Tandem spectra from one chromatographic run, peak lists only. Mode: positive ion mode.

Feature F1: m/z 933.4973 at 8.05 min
(87.045,4%);(89.060,12%);(91.058,2%);(95.016,7%);(103.076,100%);(104.079,6%);(117.091,3%);(133.086,8%);(147.047,9%);(147.101,19%);(148.105,2%);(155.070,4%);(167.056,2%);(181.072,2%);(191.074,2%);(212.048,4%);(225.043,5%);(229.002,2%);(285.012,2%);(299.061,2%);(344.978,2%);(359.029,2%);(447.348,3%);(933.487,58%)

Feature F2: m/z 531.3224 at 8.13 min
(89.060,5%);(95.086,2%);(103.076,18%);(123.081,100%);(124.084,8%);(133.086,3%);(147.047,2%);(147.102,5%);(167.081,2%);(225.042,2%);(297.123,29%);(298.126,7%);(309.279,2%);(419.196,8%);(420.199,3%);(447.346,2%)

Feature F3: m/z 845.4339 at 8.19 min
(87.045,3%);(89.060,12%);(91.059,3%);(95.016,6%);(103.076,88%);(104.080,5%);(111.045,3%);(117.092,3%);(133.086,7%);(145.070,2%);(147.047,8%);(147.101,18%);(155.072,5%);(173.083,3%);(191.076,2%);(195.053,2%);(212.050,3%);(217.109,2%);(225.043,4%);(227.025,2%);(299.065,2%);(344.980,2%);(359.035,2%);(845.434,100%)

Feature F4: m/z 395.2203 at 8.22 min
(116.972,35%);(116.985,23%);(131.000,23%);(145.016,22%);(157.018,18%);(158.995,31%);(170.995,18%);(173.011,56%);(174.990,80%);(176.988,26%);(177.008,47%);(181.052,17%);(185.011,21%);(187.029,23%);(189.006,88%);(191.004,25%);(191.024,20%);(199.026,18%);(203.021,27%);(209.083,19%);(313.167,31%);(331.177,100%);(332.180,26%);(333.173,32%);(349.188,76%);(350.190,20%);(351.183,27%);(367.199,25%)

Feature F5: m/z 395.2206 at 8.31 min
(116.972,32%);(116.985,25%);(131.000,20%);(145.016,22%);(157.016,15%);(158.995,31%);(170.997,16%);(173.011,58%);(174.990,73%);(176.988,18%);(177.008,45%);(181.052,19%);(185.011,23%);(187.029,21%);(189.006,79%);(191.004,24%);(191.024,22%);(199.027,21%);(203.021,25%);(209.083,17%);(313.167,25%);(331.177,100%);(332.181,21%);(333.173,30%);(349.188,77%);(350.192,16%);(351.184,23%);(367.199,25%)

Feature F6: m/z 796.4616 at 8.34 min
(87.045,4%);(89.060,11%);(91.058,7%);(95.016,4%);(103.076,100%);(104.079,5%);(107.053,3%);(117.091,3%);(123.081,2%);(133.086,7%);(147.047,6%);(147.102,19%);(181.071,2%);(207.086,3%);(219.076,3%);(225.043,11%);(226.043,2%);(227.022,4%);(283.029,5%);(285.014,3%);(299.062,3%);(309.279,4%);(311.098,8%);(312.098,3%);(327.092,5%);(447.349,3%);(457.345,2%)

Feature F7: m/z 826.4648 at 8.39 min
(87.045,5%);(89.060,10%);(91.058,5%);(95.016,3%);(103.076,100%);(104.079,5%);(115.076,5%);(117.091,4%);(133.086,6%);(147.047,11%);(147.101,26%);(159.101,4%);(191.073,4%);(195.050,3%);(207.087,3%);(225.043,34%);(226.043,6%);(227.021,6%);(237.079,7%);(249.079,4%);(255.089,3%);(295.103,3%);(313.113,3%);(826.464,4%)

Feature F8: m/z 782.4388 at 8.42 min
(87.045,4%);(89.060,8%);(91.058,5%);(95.016,4%);(103.076,100%);(104.079,5%);(115.076,4%);(117.091,3%);(133.086,5%);(147.047,10%);(147.101,25%);(159.101,3%);(191.073,4%);(195.050,3%);(207.087,2%);(225.043,30%);(226.043,5%);(227.022,5%);(237.079,7%);(249.079,3%);(251.112,2%);(255.090,3%);(295.103,3%);(313.113,3%);(447.347,3%);(782.437,4%)

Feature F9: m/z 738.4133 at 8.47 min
(87.045,4%);(89.060,8%);(91.058,4%);(95.016,4%);(103.076,100%);(104.079,5%);(115.076,4%);(117.091,3%);(133.086,5%);(147.047,12%);(147.101,22%);(159.102,3%);(181.071,3%);(191.073,5%);(195.050,3%);(207.087,3%);(225.043,26%);(226.043,5%);(227.022,5%);(235.099,2%);(237.079,9%);(249.079,3%);(255.090,3%);(295.104,2%);(447.346,3%);(738.413,4%)

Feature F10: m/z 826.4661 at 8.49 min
(87.045,5%);(89.060,11%);(91.058,9%);(95.016,5%);(103.076,100%);(104.079,5%);(115.076,4%);(117.091,4%);(133.086,6%);(147.047,10%);(147.102,25%);(159.101,3%);(191.073,4%);(195.050,3%);(225.043,30%);(226.043,5%);(227.022,6%);(237.079,5%);(249.079,3%);(255.090,2%);(285.009,3%);(295.104,3%);(313.114,3%);(355.069,4%);(356.070,3%);(357.068,2%);(447.346,3%);(826.462,3%)

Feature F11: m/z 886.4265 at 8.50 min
(87.045,5%);(89.060,15%);(91.058,29%);(95.016,5%);(103.076,100%);(104.079,6%);(117.091,5%);(133.086,10%);(147.047,6%);(147.101,23%);(177.112,2%);(225.043,4%);(268.978,7%);(285.009,33%);(286.010,8%);(287.008,3%);(299.062,4%);(303.021,5%);(309.278,27%);(310.282,6%);(355.070,67%);(356.070,23%);(357.069,8%);(373.079,9%);(374.081,4%);(447.347,3%)

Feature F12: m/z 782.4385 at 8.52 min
(87.045,4%);(89.060,8%);(91.058,5%);(95.016,3%);(103.076,100%);(104.079,5%);(115.076,4%);(117.091,3%);(133.086,5%);(147.047,11%);(147.101,24%);(159.102,3%);(191.073,5%);(195.050,2%);(207.086,2%);(225.043,28%);(226.043,5%);(227.021,6%);(237.079,7%);(249.079,3%);(255.089,3%);(295.103,3%);(313.113,2%);(782.439,4%)

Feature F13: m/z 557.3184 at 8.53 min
(77.006,2%);(87.045,5%);(89.060,9%);(91.058,3%);(95.016,11%);(103.076,100%);(104.079,5%);(115.076,4%);(117.091,3%);(121.032,3%);(133.086,6%);(145.070,2%);(147.047,18%);(147.102,14%);(165.057,3%);(167.055,4%);(169.037,3%);(181.071,6%);(191.073,5%);(193.071,2%);(195.053,3%);(207.087,4%);(225.043,3%);(227.022,3%);(299.061,19%);(300.062,4%);(325.083,2%);(447.347,4%)

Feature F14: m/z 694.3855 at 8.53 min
(87.045,3%);(89.060,6%);(91.058,4%);(95.016,3%);(103.076,100%);(104.079,5%);(115.075,3%);(133.086,4%);(147.047,10%);(147.101,26%);(159.101,4%);(181.071,3%);(191.073,4%);(195.050,3%);(207.087,4%);(225.043,25%);(226.043,5%);(227.022,5%);(235.099,2%);(237.079,13%);(238.079,2%);(249.079,3%);(251.112,3%);(255.090,4%);(281.105,3%);(295.103,2%);(447.346,2%);(694.385,4%)

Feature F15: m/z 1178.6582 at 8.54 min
(87.045,3%);(89.060,5%);(95.016,4%);(103.076,100%);(104.079,4%);(115.076,4%);(117.091,3%);(133.086,3%);(147.047,8%);(147.101,25%);(159.102,3%);(167.055,3%);(181.071,5%);(191.076,3%);(195.050,2%);(207.087,5%);(225.043,4%);(237.079,7%);(251.113,3%);(299.061,10%);(300.062,2%);(447.346,3%)

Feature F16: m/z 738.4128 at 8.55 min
(87.045,3%);(89.060,6%);(91.058,3%);(95.016,2%);(103.076,100%);(104.079,4%);(115.076,4%);(117.092,2%);(133.086,3%);(147.047,12%);(147.101,24%);(159.102,3%);(181.071,2%);(191.073,4%);(195.050,3%);(207.087,3%);(225.043,25%);(226.043,5%);(227.025,4%);(235.100,3%);(237.079,8%);(238.080,2%);(249.079,3%);(251.112,3%);(255.090,4%);(281.106,2%);(295.108,3%);(738.413,5%)

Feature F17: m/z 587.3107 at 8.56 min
(87.045,3%);(89.060,7%);(91.058,5%);(95.016,7%);(103.076,100%);(104.079,5%);(115.075,3%);(133.086,4%);(147.047,11%);(147.101,20%);(191.073,3%);(195.053,5%);(223.063,4%);(225.042,8%);(237.079,25%);(238.084,5%);(249.079,7%);(255.089,4%);(281.111,2%);(299.061,3%);(309.279,4%);(359.029,3%);(447.345,3%)

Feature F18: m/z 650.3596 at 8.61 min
(87.045,2%);(89.060,4%);(91.058,3%);(103.076,100%);(104.079,5%);(115.076,4%);(133.086,2%);(147.047,4%);(147.101,24%);(159.101,2%);(181.071,4%);(191.073,3%);(195.050,2%);(207.087,7%);(225.043,19%);(226.043,4%);(227.022,4%);(237.079,15%);(238.080,3%);(249.079,3%);(251.113,4%);(255.090,6%);(281.105,5%);(650.357,3%)

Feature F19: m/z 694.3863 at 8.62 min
(87.045,3%);(89.060,5%);(91.058,4%);(95.016,2%);(103.076,100%);(104.079,5%);(115.076,4%);(117.091,2%);(133.086,2%);(147.047,11%);(147.101,25%);(159.101,3%);(181.071,4%);(191.073,4%);(195.050,3%);(207.087,5%);(225.043,26%);(226.043,5%);(227.022,4%);(237.079,13%);(238.080,3%);(249.079,4%);(251.112,3%);(255.089,5%);(281.105,3%);(313.113,2%);(694.385,4%)

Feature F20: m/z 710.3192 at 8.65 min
(89.060,9%);(91.058,44%);(95.016,2%);(103.076,56%);(104.079,3%);(133.068,3%);(133.086,6%);(147.047,4%);(147.101,14%);(268.978,10%);(269.978,3%);(285.009,49%);(286.010,12%);(287.009,4%);(303.020,8%);(309.278,38%);(310.282,8%);(355.069,100%);(356.070,39%);(357.068,14%);(373.080,13%);(374.081,6%);(447.347,2%)

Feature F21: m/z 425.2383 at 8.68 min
(87.045,2%);(89.061,3%);(95.017,2%);(103.076,100%);(104.079,5%);(147.047,3%);(147.101,13%);(149.047,2%);(163.060,7%);(167.055,6%);(169.035,4%);(181.071,22%);(182.075,3%);(193.074,3%);(207.087,15%);(208.091,2%);(225.046,4%);(251.117,3%)

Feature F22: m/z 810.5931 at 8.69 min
(87.045,5%);(89.060,12%);(103.076,100%);(104.079,6%);(117.091,7%);(133.086,7%);(147.101,32%);(148.105,3%)

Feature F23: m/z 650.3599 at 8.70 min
(87.044,3%);(89.060,5%);(91.058,5%);(95.016,2%);(103.076,100%);(104.079,6%);(115.076,3%);(133.086,2%);(147.047,4%);(147.101,25%);(159.101,3%);(181.071,4%);(191.076,3%);(195.050,2%);(207.087,7%);(225.043,19%);(226.043,4%);(227.025,3%);(237.079,13%);(238.080,3%);(249.079,3%);(251.112,4%);(255.090,5%);(281.105,5%);(309.278,3%);(650.359,3%)

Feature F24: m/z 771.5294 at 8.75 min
(89.060,3%);(103.076,24%);(147.047,2%);(147.101,4%);(433.241,2%);(491.282,100%);(492.286,28%);(493.288,3%);(771.522,13%)

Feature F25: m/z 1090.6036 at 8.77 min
(87.045,3%);(89.060,6%);(91.058,3%);(95.017,3%);(103.076,100%);(104.079,4%);(115.076,3%);(117.091,2%);(133.088,4%);(147.047,6%);(147.101,21%);(167.055,5%);(181.071,5%);(191.076,2%);(207.087,3%);(225.043,5%);(237.083,5%);(299.061,21%);(300.061,5%);(385.115,3%);(447.347,3%)

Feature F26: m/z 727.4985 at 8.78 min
(103.076,14%);(147.101,3%);(447.256,100%);(448.259,24%);(449.262,2%);(727.496,14%)

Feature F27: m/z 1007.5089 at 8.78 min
(87.045,4%);(89.060,9%);(91.059,3%);(95.016,6%);(103.076,92%);(104.080,6%);(117.092,2%);(133.086,6%);(147.047,8%);(147.101,20%);(191.076,2%);(195.053,2%);(225.047,3%);(285.012,2%);(299.066,3%);(447.355,3%);(1007.506,100%)

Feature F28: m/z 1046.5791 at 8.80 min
(87.045,3%);(89.060,5%);(95.016,3%);(103.076,100%);(104.079,4%);(133.086,3%);(147.047,5%);(147.101,22%);(167.055,4%);(181.071,4%);(191.073,2%);(207.086,3%);(225.043,4%);(237.079,5%);(251.112,3%);(255.089,2%);(299.061,14%);(300.062,4%);(385.116,3%);(447.346,2%)

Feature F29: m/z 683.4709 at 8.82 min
(103.076,7%);(403.230,100%);(404.233,23%);(683.470,11%)

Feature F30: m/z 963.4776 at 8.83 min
(87.045,4%);(89.060,8%);(91.058,3%);(95.016,6%);(103.076,83%);(104.079,5%);(117.091,3%);(133.086,4%);(145.068,2%);(147.047,7%);(147.101,18%);(155.070,2%);(181.071,2%);(225.042,4%);(227.022,2%);(285.010,3%);(299.061,3%);(447.349,2%);(963.480,100%)

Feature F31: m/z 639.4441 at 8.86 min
(103.076,5%);(359.204,100%);(360.207,20%);(639.444,14%)

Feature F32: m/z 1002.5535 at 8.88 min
(87.045,3%);(89.060,5%);(91.058,2%);(95.016,3%);(103.076,100%);(104.079,5%);(133.086,3%);(147.047,5%);(147.101,20%);(167.055,4%);(181.071,4%);(191.073,2%);(207.087,3%);(225.043,5%);(237.079,4%);(299.061,16%);(300.062,3%);(385.116,3%);(447.347,2%)

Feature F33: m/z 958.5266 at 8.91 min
(89.060,4%);(95.016,3%);(103.076,100%);(104.079,5%);(147.047,4%);(147.102,21%);(167.055,3%);(181.071,5%);(207.087,4%);(225.043,4%);(237.079,5%);(251.113,3%);(299.062,12%);(300.062,3%)

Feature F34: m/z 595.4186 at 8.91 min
(103.076,3%);(315.178,100%);(316.181,18%);(595.418,15%)

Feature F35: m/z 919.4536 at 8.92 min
(87.045,4%);(89.060,11%);(91.058,4%);(95.016,7%);(103.076,98%);(104.079,6%);(133.086,6%);(147.047,8%);(147.101,20%);(148.105,2%);(225.042,6%);(285.010,3%);(299.061,4%);(359.029,2%);(447.348,2%);(919.454,100%)

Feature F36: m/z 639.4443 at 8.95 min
(89.060,2%);(103.076,13%);(147.101,3%);(359.204,100%);(360.207,20%);(639.444,13%)

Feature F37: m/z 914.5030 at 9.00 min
(87.045,3%);(89.060,7%);(91.058,3%);(95.016,4%);(103.076,100%);(104.079,6%);(133.086,4%);(147.047,5%);(147.102,20%);(167.055,4%);(181.071,5%);(207.086,3%);(225.043,5%);(237.079,4%);(299.062,14%);(300.062,4%);(385.116,3%);(447.347,2%)

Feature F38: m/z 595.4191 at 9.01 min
(89.060,3%);(103.076,13%);(147.047,2%);(147.101,2%);(255.232,2%);(315.178,100%);(316.181,16%);(595.419,15%)

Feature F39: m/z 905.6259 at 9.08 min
(87.045,3%);(89.060,8%);(91.058,2%);(95.016,5%);(103.076,53%);(104.079,3%);(133.086,5%);(147.047,5%);(147.102,11%);(225.043,3%);(565.317,3%);(623.361,100%);(624.364,34%);(625.368,4%);(905.615,16%)

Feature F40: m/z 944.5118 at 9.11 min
(87.045,5%);(89.060,11%);(91.058,3%);(95.016,3%);(103.076,100%);(104.079,5%);(115.076,4%);(117.091,4%);(133.086,6%);(147.047,9%);(147.101,26%);(149.045,5%);(159.102,4%);(167.055,16%);(191.073,4%);(195.050,3%);(225.043,5%);(237.079,3%);(249.079,2%);(299.061,19%);(300.062,5%);(311.097,2%);(369.122,3%);(447.347,2%)

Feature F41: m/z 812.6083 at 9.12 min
(87.045,5%);(89.060,11%);(103.076,100%);(104.079,6%);(117.091,8%);(131.107,2%);(133.086,7%);(147.102,34%);(148.105,3%)

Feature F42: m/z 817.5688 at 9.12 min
(89.060,3%);(103.076,22%);(147.101,4%);(535.309,100%);(536.312,29%);(537.314,3%);(817.563,14%)

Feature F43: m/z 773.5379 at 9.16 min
(103.076,11%);(147.101,2%);(491.282,100%);(492.286,27%);(493.288,3%);(773.537,16%)

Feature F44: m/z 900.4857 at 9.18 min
(87.045,5%);(89.060,10%);(91.058,3%);(95.016,4%);(103.076,100%);(104.079,5%);(115.075,4%);(117.091,4%);(133.086,6%);(147.047,9%);(147.101,25%);(149.045,5%);(159.101,4%);(167.055,15%);(191.073,4%);(195.050,3%);(207.086,2%);(225.042,5%);(237.079,4%);(299.061,18%);(300.062,5%);(311.097,3%);(369.121,3%);(447.346,3%)

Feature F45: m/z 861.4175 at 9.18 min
(87.045,2%);(89.060,7%);(91.058,2%);(95.016,4%);(103.076,52%);(104.079,4%);(117.091,2%);(133.086,4%);(145.068,1%);(147.047,5%);(147.101,11%);(148.105,1%);(167.055,2%);(191.073,1%);(195.050,2%);(225.043,2%);(285.009,1%);(299.062,2%);(301.059,1%);(359.027,1%);(447.347,2%);(579.335,26%);(580.337,8%);(861.413,100%)

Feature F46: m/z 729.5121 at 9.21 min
(103.076,10%);(447.256,100%);(448.259,25%);(449.262,2%);(729.511,15%)

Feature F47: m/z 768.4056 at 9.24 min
(87.045,3%);(89.060,5%);(95.016,2%);(103.076,100%);(104.079,5%);(115.076,3%);(117.091,3%);(133.086,3%);(147.047,8%);(147.101,24%);(149.045,4%);(159.101,2%);(167.055,10%);(181.071,2%);(191.073,3%);(195.050,2%);(207.087,3%);(225.043,5%);(237.079,6%);(299.061,11%);(300.062,3%);(311.097,4%)

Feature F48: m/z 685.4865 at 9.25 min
(103.076,6%);(403.230,100%);(404.233,22%);(405.235,2%);(685.485,16%)

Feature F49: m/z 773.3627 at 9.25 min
(87.045,2%);(89.060,5%);(91.058,2%);(95.016,5%);(103.076,48%);(104.079,3%);(115.075,1%);(117.091,1%);(133.086,3%);(145.068,2%);(147.047,5%);(147.101,10%);(167.055,1%);(189.094,1%);(191.074,2%);(195.051,1%);(225.043,2%);(285.009,1%);(299.062,2%);(359.029,1%);(447.346,1%);(491.282,44%);(492.285,12%);(773.360,100%)

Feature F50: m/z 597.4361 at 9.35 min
(103.076,6%);(315.177,100%);(316.181,17%);(597.433,17%)

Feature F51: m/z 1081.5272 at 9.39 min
(87.044,4%);(89.060,10%);(91.058,3%);(95.016,5%);(103.076,100%);(104.079,7%);(117.091,2%);(133.086,5%);(147.048,6%);(147.101,22%);(148.105,3%);(225.042,5%);(255.231,17%);(299.063,2%);(309.278,12%);(447.346,3%);(1081.525,73%)

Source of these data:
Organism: Homo sapiens
Acquired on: Q Exactive
Study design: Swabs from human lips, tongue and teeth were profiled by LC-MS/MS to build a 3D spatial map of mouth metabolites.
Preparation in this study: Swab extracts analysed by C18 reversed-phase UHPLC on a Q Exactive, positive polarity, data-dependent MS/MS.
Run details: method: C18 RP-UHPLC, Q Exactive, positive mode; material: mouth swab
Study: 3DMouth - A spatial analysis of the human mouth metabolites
